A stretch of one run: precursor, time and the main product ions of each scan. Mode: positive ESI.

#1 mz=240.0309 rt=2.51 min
peaks = {109.978: 8, 111.957: 9, 124.959: 9, 133.139: 14, 135.004: 13, 136.108: 50, 138.039: 23, 139.047: 26, 152.022: 7, 153.193: 28, 154.070: 15, 156.104: 8, 157.027: 13, 162.065: 18, 163.066: 18, 180.075: 100, 181.081: 14, 186.178: 10, 198.057: 57, 220.113: 9, 221.997: 17, 222.959: 18}

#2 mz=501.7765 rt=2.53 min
peaks = {194.960: 48, 223.010: 58, 263.088: 63, 303.185: 45, 327.991: 40, 343.893: 86, 347.086: 52, 366.179: 40, 377.022: 43, 436.773: 56, 437.037: 58, 437.865: 53, 439.061: 41, 454.940: 100, 457.048: 52, 458.021: 41, 458.830: 42, 473.147: 41, 476.429: 45, 483.227: 85, 484.122: 70, 485.216: 53}

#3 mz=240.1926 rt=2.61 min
peaks = {107.084: 15, 119.084: 13, 128.022: 14, 133.065: 54, 135.064: 51, 136.114: 40, 139.080: 19, 156.897: 21, 157.132: 21, 161.965: 23, 170.022: 27, 176.000: 26, 179.902: 29, 180.106: 100, 180.966: 18, 192.053: 60, 196.116: 33, 196.945: 39, 197.991: 66, 221.130: 50, 221.959: 23, 223.099: 26}

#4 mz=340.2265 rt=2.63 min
peaks = {149.147: 4, 202.866: 7, 223.147: 4, 226.959: 7, 255.807: 3, 265.196: 7, 267.205: 5, 277.147: 4, 278.098: 9, 279.162: 11, 283.090: 6, 303.261: 5, 305.092: 5, 305.929: 5, 309.085: 6, 317.298: 5, 317.892: 6, 320.031: 4, 321.090: 9, 321.309: 7, 322.130: 100, 323.160: 23}

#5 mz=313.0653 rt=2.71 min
peaks = {109.136: 63, 114.084: 37, 134.084: 37, 175.115: 46, 179.053: 36, 199.937: 87, 207.088: 55, 240.274: 40, 249.004: 49, 249.927: 40, 251.923: 41, 257.115: 94, 271.844: 73, 276.077: 90, 279.178: 51, 289.802: 56, 293.126: 80, 294.047: 88, 294.803: 35, 295.030: 100, 295.200: 40, 295.878: 35}

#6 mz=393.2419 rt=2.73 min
peaks = {148.985: 12, 149.945: 21, 195.066: 15, 199.022: 11, 211.151: 11, 219.178: 10, 228.970: 11, 236.024: 16, 259.901: 13, 260.171: 12, 263.116: 12, 265.207: 18, 266.147: 12, 268.141: 100, 269.139: 19, 270.990: 11, 330.178: 12, 335.167: 21, 346.305: 10, 375.293: 15, 376.340: 44, 377.220: 16}

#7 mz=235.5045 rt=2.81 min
peaks = {137.178: 26, 138.960: 37, 141.037: 31, 142.147: 24, 151.127: 33, 157.132: 88, 158.832: 21, 159.109: 100, 165.106: 36, 174.146: 37, 175.142: 65, 185.130: 64, 189.236: 46, 189.939: 58, 191.107: 67, 203.091: 46, 206.987: 35, 215.916: 35, 216.144: 31, 216.866: 64, 217.156: 25, 218.090: 32}

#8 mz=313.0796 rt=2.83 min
peaks = {135.095: 23, 137.074: 21, 145.085: 23, 153.084: 18, 194.930: 33, 199.897: 29, 200.891: 19, 231.112: 37, 237.171: 20, 248.027: 31, 253.869: 55, 256.088: 54, 257.250: 38, 266.956: 24, 267.140: 25, 277.262: 23, 286.067: 24, 292.955: 51, 294.249: 23, 295.058: 100, 296.237: 44, 309.980: 25}

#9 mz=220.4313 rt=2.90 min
peaks = {131.084: 8, 135.174: 5, 145.080: 30, 149.114: 5, 158.928: 49, 160.956: 20, 161.153: 33, 179.017: 4, 190.954: 3, 199.053: 17, 200.870: 8, 201.031: 4, 202.144: 100, 203.166: 7, 204.135: 7}

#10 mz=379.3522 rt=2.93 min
peaks = {170.960: 27, 195.174: 24, 203.156: 26, 245.046: 36, 247.066: 23, 249.278: 30, 251.123: 34, 268.056: 100, 283.153: 28, 289.960: 26, 295.237: 23, 297.063: 51, 307.053: 24, 317.141: 24, 326.116: 25, 334.026: 23, 343.045: 37, 355.177: 28, 357.116: 29, 359.235: 31, 361.049: 87, 361.808: 31}

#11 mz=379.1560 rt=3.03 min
peaks = {136.102: 51, 156.928: 19, 161.046: 20, 171.041: 36, 181.087: 33, 234.983: 19, 250.091: 26, 268.094: 100, 308.085: 25, 310.166: 18, 319.148: 20, 320.095: 31, 335.206: 29, 351.115: 31, 357.247: 24, 359.068: 33, 359.754: 23, 360.094: 52, 361.122: 42, 362.051: 29, 363.331: 23, 376.905: 18}

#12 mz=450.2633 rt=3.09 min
peaks = {221.997: 4, 251.966: 8, 252.999: 18, 253.960: 79, 254.976: 13, 269.919: 29, 270.906: 7, 296.972: 6, 321.917: 8, 339.030: 40, 339.967: 13, 345.800: 6, 346.028: 4, 361.936: 5, 363.193: 19, 363.939: 100, 364.963: 14, 365.909: 18, 405.947: 5, 407.964: 89, 408.951: 14, 431.946: 7}

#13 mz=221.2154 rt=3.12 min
peaks = {119.084: 22, 133.116: 17, 137.176: 70, 161.053: 32, 163.178: 42, 164.895: 12, 172.178: 43, 175.022: 49, 179.053: 10, 183.054: 45, 191.064: 54, 193.074: 76, 196.928: 15, 201.053: 30, 202.021: 15, 203.137: 100}

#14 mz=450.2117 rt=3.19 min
peaks = {221.945: 7, 252.017: 15, 252.985: 13, 253.989: 86, 254.992: 14, 269.928: 36, 270.961: 6, 278.012: 5, 337.951: 6, 339.020: 49, 339.958: 6, 345.975: 11, 363.216: 21, 363.443: 13, 363.933: 100, 365.932: 22, 367.996: 6, 407.048: 7, 407.937: 93, 408.934: 22, 432.056: 6, 432.978: 6}

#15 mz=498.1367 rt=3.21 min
peaks = {254.955: 14, 255.970: 9, 257.038: 10, 299.878: 12, 317.966: 13, 319.067: 12, 320.006: 9, 320.319: 9, 320.817: 12, 321.787: 11, 323.150: 17, 334.154: 6, 340.153: 7, 345.738: 7, 365.108: 7, 393.033: 14, 435.062: 100, 436.076: 14, 451.027: 9, 451.940: 8, 478.146: 21, 480.183: 6}

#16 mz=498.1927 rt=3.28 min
peaks = {276.228: 21, 281.117: 22, 299.927: 19, 318.846: 25, 320.780: 19, 321.893: 24, 322.678: 23, 332.990: 18, 336.117: 36, 339.257: 19, 365.092: 20, 366.075: 19, 393.020: 43, 435.059: 100, 436.106: 56, 437.165: 31, 439.193: 17, 455.178: 19, 470.022: 18, 479.083: 35, 480.246: 19, 481.303: 39}

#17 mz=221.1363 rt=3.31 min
peaks = {105.116: 17, 107.115: 2, 118.920: 16, 122.078: 3, 133.175: 2, 135.116: 11, 143.054: 5, 147.113: 23, 149.147: 8, 151.084: 37, 157.085: 6, 161.084: 4, 162.115: 7, 163.129: 11, 173.210: 9, 175.012: 28, 179.116: 8, 183.073: 17, 184.958: 3, 201.115: 5, 203.155: 100, 204.990: 13}

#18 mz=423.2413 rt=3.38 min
peaks = {136.040: 100, 155.132: 9, 183.002: 7, 213.053: 6, 221.173: 5, 223.110: 30, 224.986: 9, 234.036: 9, 236.230: 6, 244.053: 6, 248.057: 5, 268.012: 14, 269.018: 5, 278.035: 15, 279.209: 6, 302.087: 5, 308.108: 6, 335.117: 7, 365.004: 5, 380.024: 11, 401.931: 9, 405.962: 14}

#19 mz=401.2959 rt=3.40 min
peaks = {133.020: 100, 134.113: 21, 145.056: 30, 177.006: 51, 188.890: 25, 189.064: 20, 207.003: 40, 221.131: 25, 241.039: 22, 251.117: 31, 259.149: 26, 295.151: 33, 313.178: 37, 333.072: 28, 338.990: 21, 357.125: 23, 358.077: 22, 381.315: 22, 383.052: 79, 383.213: 19, 384.120: 24, 385.225: 21}

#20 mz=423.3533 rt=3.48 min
peaks = {123.022: 22, 136.062: 100, 155.046: 14, 220.997: 35, 222.120: 21, 222.973: 65, 225.042: 84, 267.967: 20, 310.190: 17, 360.895: 19, 379.132: 25, 380.038: 19, 382.062: 15, 385.805: 17, 386.071: 17, 395.081: 29, 404.096: 39, 405.061: 67, 405.260: 24, 406.077: 33, 407.081: 32, 409.022: 16}

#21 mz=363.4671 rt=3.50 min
peaks = {218.998: 19, 229.997: 11, 231.034: 20, 243.929: 10, 247.004: 20, 271.094: 23, 301.144: 11, 302.141: 13, 305.022: 16, 307.991: 10, 314.877: 10, 322.872: 10, 328.089: 11, 334.209: 10, 338.678: 13, 339.712: 10, 344.134: 21, 345.096: 100, 345.934: 17, 346.132: 12, 347.098: 42, 353.738: 11}

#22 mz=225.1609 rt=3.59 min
peaks = {111.114: 13, 132.959: 25, 147.083: 18, 151.022: 46, 162.991: 44, 165.053: 92, 173.991: 24, 177.085: 100, 178.965: 24, 179.181: 55, 181.017: 85, 181.233: 54, 182.048: 5, 189.122: 43, 190.959: 18, 205.053: 36, 206.958: 8, 207.194: 1}

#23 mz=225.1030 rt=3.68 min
peaks = {105.022: 5, 110.999: 10, 121.035: 23, 127.959: 9, 150.928: 5, 153.046: 40, 160.991: 11, 164.976: 16, 172.959: 7, 177.052: 20, 179.096: 23, 179.964: 5, 181.054: 100, 181.959: 5, 183.084: 8, 187.189: 10, 191.959: 5, 203.991: 8, 205.122: 56, 206.009: 10, 207.053: 8, 223.086: 14}

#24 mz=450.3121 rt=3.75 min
peaks = {207.985: 10, 225.906: 8, 253.994: 9, 267.932: 7, 269.968: 22, 295.951: 9, 312.012: 11, 320.008: 15, 337.988: 8, 339.045: 12, 361.969: 16, 363.962: 18, 379.946: 13, 382.104: 9, 389.068: 9, 391.881: 8, 407.094: 9, 407.994: 100, 409.069: 7, 431.064: 17, 432.119: 23, 433.917: 8}

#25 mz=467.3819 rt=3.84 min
peaks = {181.116: 18, 305.117: 16, 318.273: 14, 326.033: 15, 334.044: 25, 336.030: 19, 381.014: 56, 382.248: 14, 405.092: 24, 409.011: 13, 421.143: 22, 423.210: 100, 432.126: 23, 438.209: 14, 447.079: 16, 447.269: 14, 448.093: 68, 448.230: 26, 449.142: 28, 449.905: 16, 451.193: 15, 455.147: 14}

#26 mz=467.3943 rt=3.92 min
peaks = {169.022: 11, 319.055: 18, 322.961: 14, 331.679: 11, 331.964: 11, 361.079: 14, 365.929: 13, 378.897: 11, 379.120: 41, 405.121: 20, 407.459: 12, 422.199: 13, 423.195: 100, 424.251: 21, 430.030: 10, 430.522: 14, 438.147: 11, 448.025: 32, 449.226: 32, 450.085: 32, 451.099: 11, 461.563: 26}

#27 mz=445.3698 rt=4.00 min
peaks = {133.085: 100, 145.025: 32, 171.060: 12, 177.083: 45, 189.053: 35, 195.059: 20, 207.022: 14, 215.088: 43, 221.045: 27, 233.033: 15, 239.090: 34, 240.061: 13, 251.076: 38, 259.132: 15, 295.080: 29, 339.175: 28, 357.144: 46, 401.217: 54, 402.162: 17, 426.112: 16, 427.159: 32, 428.236: 16}

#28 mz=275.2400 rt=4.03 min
peaks = {112.928: 26, 141.069: 53, 144.042: 94, 156.897: 44, 164.041: 37, 165.094: 64, 182.079: 67, 188.991: 31, 200.100: 57, 201.115: 32, 208.039: 37, 216.022: 40, 226.058: 55, 229.803: 29, 230.149: 36, 238.993: 27, 242.132: 29, 243.039: 97, 255.174: 51, 255.950: 100, 256.236: 52, 257.190: 85}

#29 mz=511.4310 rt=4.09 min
peaks = {223.022: 13, 259.241: 11, 273.115: 9, 334.960: 17, 336.240: 10, 361.084: 15, 362.105: 26, 382.960: 28, 405.303: 11, 413.138: 14, 415.084: 32, 424.772: 19, 449.248: 18, 449.898: 23, 450.158: 11, 466.116: 11, 467.153: 100, 467.458: 9, 468.189: 25, 473.925: 14, 495.172: 27, 511.428: 24}

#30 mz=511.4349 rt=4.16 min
peaks = {273.236: 16, 279.147: 20, 304.991: 19, 310.772: 20, 317.025: 31, 320.960: 29, 333.178: 17, 361.334: 17, 379.110: 16, 383.022: 26, 406.131: 30, 407.128: 31, 449.239: 25, 467.143: 78, 470.076: 28, 473.842: 28, 481.178: 16, 488.866: 22, 492.067: 100, 492.930: 39, 493.283: 25, 502.834: 29}

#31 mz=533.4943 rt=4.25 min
peaks = {176.987: 31, 188.906: 67, 189.080: 20, 207.062: 42, 214.967: 46, 215.163: 33, 220.998: 51, 239.044: 89, 251.073: 50, 259.120: 39, 265.100: 20, 295.131: 55, 296.139: 21, 313.173: 27, 339.104: 84, 383.152: 24, 401.124: 25, 445.209: 86, 446.272: 38, 489.183: 100, 490.180: 39, 515.179: 25}

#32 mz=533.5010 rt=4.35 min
peaks = {171.035: 32, 177.027: 71, 196.076: 18, 214.991: 23, 221.034: 57, 239.093: 58, 251.062: 33, 252.120: 18, 283.139: 39, 295.052: 36, 339.001: 49, 371.095: 29, 383.192: 20, 401.334: 21, 427.236: 35, 444.996: 32, 445.308: 29, 489.286: 100, 491.079: 19, 515.132: 31, 516.181: 35, 517.329: 21}

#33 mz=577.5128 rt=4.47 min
peaks = {171.076: 18, 177.080: 100, 188.930: 22, 215.053: 36, 221.083: 42, 222.195: 15, 239.095: 63, 283.162: 18, 295.170: 15, 308.959: 23, 327.062: 50, 339.186: 27, 357.148: 19, 382.993: 26, 383.278: 22, 427.118: 20, 446.221: 15, 471.257: 45, 489.200: 61, 533.234: 91, 545.293: 15, 561.231: 19}

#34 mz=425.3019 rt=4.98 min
peaks = {219.052: 3, 273.164: 6, 275.067: 13, 291.101: 9, 293.147: 4, 301.019: 9, 301.216: 4, 302.069: 5, 319.099: 73, 320.037: 15, 337.059: 100, 338.080: 14, 345.033: 4, 355.079: 48, 356.077: 5, 389.084: 17, 390.107: 4, 406.078: 5, 407.091: 22, 407.289: 3, 408.063: 8, 409.013: 3}

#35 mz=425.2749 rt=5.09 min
peaks = {261.017: 10, 273.126: 9, 275.003: 11, 291.015: 16, 301.101: 12, 319.116: 83, 320.064: 15, 336.008: 19, 337.052: 100, 338.052: 14, 355.105: 50, 363.086: 8, 365.143: 12, 367.057: 9, 382.205: 29, 389.138: 14, 390.117: 11, 405.146: 10, 405.979: 15, 407.093: 50, 408.090: 17, 423.125: 26}

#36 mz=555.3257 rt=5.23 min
peaks = {371.035: 25, 372.092: 23, 393.066: 27, 413.102: 25, 419.935: 26, 423.120: 31, 439.215: 26, 442.277: 36, 467.018: 23, 493.028: 28, 494.107: 29, 508.105: 38, 510.112: 51, 511.236: 34, 512.440: 33, 535.961: 100, 536.264: 38, 537.085: 62, 537.301: 42, 537.878: 32, 538.188: 65, 539.147: 59}

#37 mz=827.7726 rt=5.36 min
peaks = {249.125: 1, 291.093: 41, 292.158: 4, 541.163: 1, 559.196: 100, 560.197: 28, 561.218: 4}

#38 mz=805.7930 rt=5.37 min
peaks = {251.177: 2, 269.092: 52, 270.157: 7, 381.101: 3, 382.147: 1, 425.134: 2, 477.304: 1, 519.217: 4, 520.208: 2, 537.227: 100, 538.231: 19, 539.235: 6, 649.228: 10, 693.266: 8, 693.520: 2, 694.308: 5, 694.449: 1, 741.209: 1, 787.369: 18, 787.777: 1, 788.416: 8, 789.295: 1}

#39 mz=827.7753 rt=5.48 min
peaks = {291.107: 46, 292.108: 4, 309.209: 1, 402.209: 3, 557.232: 7, 558.256: 1, 559.215: 100, 560.190: 26, 561.231: 3, 670.186: 1}

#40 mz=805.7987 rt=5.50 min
peaks = {251.192: 4, 269.112: 54, 270.144: 9, 381.222: 9, 398.145: 2, 407.059: 2, 425.175: 2, 461.203: 2, 519.209: 9, 537.225: 100, 538.223: 21, 648.296: 3, 649.234: 7, 650.269: 4, 674.365: 3, 693.312: 11, 694.237: 3, 746.348: 3, 786.980: 3, 787.364: 28, 787.874: 3, 788.334: 9}

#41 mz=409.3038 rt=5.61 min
peaks = {139.084: 7, 195.110: 3, 223.013: 2, 275.130: 11, 277.098: 6, 278.084: 2, 285.083: 4, 293.089: 4, 303.102: 81, 304.104: 19, 320.013: 3, 321.098: 70, 322.112: 16, 338.124: 2, 339.101: 24, 347.065: 11, 349.151: 3, 373.182: 5, 389.189: 2, 390.144: 4, 391.118: 100, 392.081: 25}

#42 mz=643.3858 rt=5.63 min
peaks = {353.953: 15, 447.083: 19, 463.107: 15, 465.154: 17, 470.171: 26, 472.978: 21, 526.040: 16, 550.166: 24, 587.682: 14, 596.859: 26, 599.191: 43, 600.268: 16, 606.989: 16, 608.177: 20, 615.944: 15, 624.175: 100, 624.641: 15, 624.817: 17, 625.121: 73, 625.882: 27, 626.254: 38, 627.207: 23}

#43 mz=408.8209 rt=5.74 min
peaks = {273.070: 10, 275.151: 13, 276.040: 4, 291.072: 12, 293.073: 6, 301.081: 41, 302.069: 8, 303.069: 14, 319.090: 100, 320.103: 21, 321.072: 10, 337.068: 37, 338.125: 8, 339.040: 3, 345.069: 7, 347.112: 3, 371.119: 4, 372.088: 3, 389.099: 49, 390.095: 20, 391.070: 17, 392.069: 4}

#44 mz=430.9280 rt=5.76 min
peaks = {219.029: 20, 233.040: 100, 234.025: 7, 235.162: 11, 251.179: 7, 315.022: 7, 341.026: 60, 342.061: 18, 343.130: 18, 370.710: 6, 372.216: 8, 385.050: 11, 386.990: 7, 393.192: 12, 394.156: 8, 395.211: 7, 396.111: 9, 411.209: 18, 412.185: 18, 413.059: 21, 414.178: 14, 421.208: 9}

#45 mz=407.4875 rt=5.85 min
peaks = {249.046: 12, 250.059: 16, 261.017: 10, 295.096: 14, 297.149: 10, 301.073: 38, 311.219: 13, 317.039: 11, 318.124: 25, 319.071: 99, 320.043: 21, 336.991: 11, 349.144: 13, 363.102: 11, 370.175: 12, 372.205: 10, 388.062: 35, 388.271: 19, 389.135: 100, 390.145: 66, 391.130: 25, 399.137: 10}

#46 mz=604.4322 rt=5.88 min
peaks = {186.959: 16, 246.052: 20, 248.029: 19, 290.108: 100, 308.025: 18, 360.093: 91, 360.283: 24, 362.238: 18, 391.991: 17, 408.262: 19, 448.172: 18, 475.867: 23, 530.897: 17, 557.032: 16, 562.218: 19, 569.231: 19, 573.102: 25, 585.173: 74, 586.268: 88, 587.097: 26, 588.215: 31, 597.272: 21}

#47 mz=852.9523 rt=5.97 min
peaks = {380.305: 3, 398.327: 20, 399.391: 5, 400.289: 1, 486.959: 1, 560.294: 2, 561.424: 1, 706.414: 100, 707.393: 41, 707.721: 1, 708.404: 10, 734.553: 1}

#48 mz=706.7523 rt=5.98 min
peaks = {380.296: 6, 381.379: 3, 397.209: 2, 398.327: 64, 399.271: 15, 400.273: 2, 413.334: 1, 469.272: 1, 560.366: 100, 561.288: 32, 561.510: 2, 562.346: 8, 594.272: 1, 600.959: 1, 676.491: 1, 704.350: 3}

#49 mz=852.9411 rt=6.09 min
peaks = {366.359: 1, 380.326: 3, 398.347: 25, 399.359: 7, 560.351: 3, 561.340: 2, 704.402: 3, 706.406: 100, 707.371: 45, 707.782: 1, 708.398: 11, 850.406: 3}

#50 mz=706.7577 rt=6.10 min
peaks = {319.397: 2, 366.246: 3, 380.242: 4, 381.249: 2, 398.304: 55, 399.351: 10, 400.218: 2, 435.241: 2, 535.070: 2, 536.434: 2, 546.307: 3, 560.341: 100, 561.294: 44, 562.319: 11, 589.205: 2, 593.841: 4, 640.370: 2, 644.972: 2, 677.428: 2, 688.174: 3, 688.916: 2, 704.446: 2}

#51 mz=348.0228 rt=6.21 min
peaks = {153.097: 34, 160.055: 37, 177.103: 14, 178.088: 87, 228.093: 45, 229.091: 14, 230.076: 31, 233.094: 20, 246.072: 53, 254.078: 26, 260.993: 15, 271.141: 20, 272.077: 45, 273.090: 15, 286.043: 19, 288.064: 22, 290.102: 70, 311.130: 16, 318.129: 21, 329.162: 27, 330.152: 100, 331.113: 18}

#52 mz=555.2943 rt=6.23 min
peaks = {311.009: 11, 442.255: 15, 449.249: 12, 456.196: 16, 467.968: 11, 483.067: 14, 496.105: 12, 501.076: 37, 502.194: 12, 509.245: 12, 510.129: 15, 511.115: 18, 517.912: 11, 519.121: 48, 520.071: 11, 536.172: 21, 536.805: 12, 537.114: 100, 537.893: 21, 538.086: 26, 538.267: 13, 539.152: 36}

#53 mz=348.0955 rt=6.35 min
peaks = {109.147: 19, 160.067: 31, 178.089: 26, 228.060: 30, 232.122: 22, 246.104: 45, 248.137: 25, 258.077: 21, 265.076: 21, 272.093: 67, 276.114: 26, 284.111: 18, 286.958: 23, 288.094: 23, 290.138: 27, 318.167: 22, 327.304: 17, 328.125: 55, 329.124: 79, 330.122: 100, 331.058: 34, 340.243: 19}

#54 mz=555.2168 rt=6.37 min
peaks = {405.115: 16, 428.276: 20, 442.115: 16, 449.163: 32, 475.198: 17, 508.131: 16, 510.171: 19, 511.122: 38, 511.258: 16, 516.993: 16, 519.210: 39, 521.214: 37, 526.176: 24, 527.398: 19, 535.259: 54, 536.114: 100, 537.113: 80, 538.079: 58, 538.246: 15, 539.123: 20, 539.338: 29, 545.272: 15}

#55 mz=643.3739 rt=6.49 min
peaks = {251.058: 29, 296.933: 37, 348.090: 26, 411.292: 27, 449.118: 25, 509.139: 27, 512.200: 31, 546.469: 27, 556.294: 32, 559.024: 37, 561.147: 26, 577.179: 27, 581.088: 40, 583.967: 32, 598.180: 28, 599.249: 100, 606.117: 29, 613.112: 25, 624.201: 92, 625.181: 78, 626.185: 94, 627.135: 48}

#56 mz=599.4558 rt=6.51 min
peaks = {339.116: 20, 371.246: 22, 434.069: 35, 480.140: 21, 493.142: 35, 513.233: 32, 528.883: 20, 536.060: 24, 536.935: 20, 537.131: 27, 552.804: 23, 555.202: 100, 561.804: 32, 562.148: 83, 563.288: 39, 580.044: 99, 580.286: 32, 581.243: 67, 581.632: 23, 581.898: 19, 582.172: 45, 583.240: 56}

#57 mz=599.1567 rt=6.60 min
peaks = {283.166: 16, 286.179: 15, 381.060: 29, 381.303: 41, 382.403: 18, 399.264: 36, 433.207: 19, 482.055: 17, 513.202: 23, 538.164: 18, 555.220: 46, 556.097: 26, 560.968: 28, 561.244: 40, 562.136: 35, 567.113: 15, 579.097: 42, 579.308: 25, 580.267: 100, 580.715: 15, 581.168: 56, 582.152: 44}

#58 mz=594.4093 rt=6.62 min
peaks = {239.023: 3, 253.098: 2, 271.135: 2, 284.009: 1, 395.262: 2, 431.248: 1, 432.883: 2, 433.243: 5, 466.169: 2, 489.203: 3, 511.205: 3, 517.184: 3, 518.181: 2, 534.198: 1, 559.062: 1, 566.255: 2, 575.290: 33, 576.110: 8, 576.317: 5, 577.240: 100, 578.227: 21, 579.222: 3}

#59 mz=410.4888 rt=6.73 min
peaks = {134.118: 7, 135.152: 1, 144.079: 1, 156.066: 2, 162.100: 39, 163.077: 4, 190.053: 66, 191.063: 7, 283.136: 100, 284.138: 16, 285.194: 2, 289.065: 25, 290.031: 4, 379.148: 2, 380.256: 1}

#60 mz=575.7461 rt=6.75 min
peaks = {171.103: 14, 195.078: 17, 213.075: 54, 215.041: 19, 251.123: 15, 377.143: 18, 378.317: 16, 395.305: 37, 397.337: 25, 407.900: 14, 415.326: 23, 431.127: 28, 442.222: 69, 445.169: 18, 457.157: 24, 477.206: 24, 513.086: 16, 533.221: 17, 556.100: 16, 557.268: 100, 558.323: 54, 559.264: 94}

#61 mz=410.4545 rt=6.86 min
peaks = {134.122: 14, 162.114: 25, 163.101: 4, 190.066: 68, 191.054: 8, 227.067: 3, 250.171: 3, 263.086: 3, 264.979: 4, 267.129: 6, 283.168: 100, 284.135: 9, 289.094: 30, 365.283: 3, 373.264: 12, 379.148: 3, 387.743: 4, 388.193: 3, 391.213: 22, 392.219: 9, 392.943: 4, 393.161: 8}

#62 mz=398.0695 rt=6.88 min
peaks = {126.117: 31, 129.073: 27, 133.082: 19, 142.074: 24, 145.081: 22, 147.083: 19, 155.096: 21, 157.081: 72, 159.082: 44, 169.079: 25, 171.054: 23, 175.091: 21, 183.085: 26, 197.101: 27, 253.170: 94, 327.275: 100, 328.252: 26, 377.183: 19, 380.252: 43, 382.258: 65, 383.277: 54, 396.299: 41}

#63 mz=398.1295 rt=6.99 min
peaks = {145.059: 32, 157.028: 40, 183.080: 29, 214.035: 38, 238.041: 26, 240.110: 26, 310.117: 38, 327.185: 40, 335.021: 34, 337.133: 30, 352.072: 32, 368.083: 35, 369.386: 32, 378.042: 44, 378.289: 33, 379.183: 83, 380.158: 100, 380.984: 51, 381.234: 48, 383.260: 28, 388.175: 88, 396.238: 39}

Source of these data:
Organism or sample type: Fungi
MS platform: amaZon X
Study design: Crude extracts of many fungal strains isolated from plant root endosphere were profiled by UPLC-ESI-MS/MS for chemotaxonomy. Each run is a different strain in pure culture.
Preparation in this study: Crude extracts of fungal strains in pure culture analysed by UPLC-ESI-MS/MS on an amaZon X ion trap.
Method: UPLC-ESI-MS/MS, amaZon X
Setting: root endosphere isolate
Material: crude extract of pure fungal culture
Study: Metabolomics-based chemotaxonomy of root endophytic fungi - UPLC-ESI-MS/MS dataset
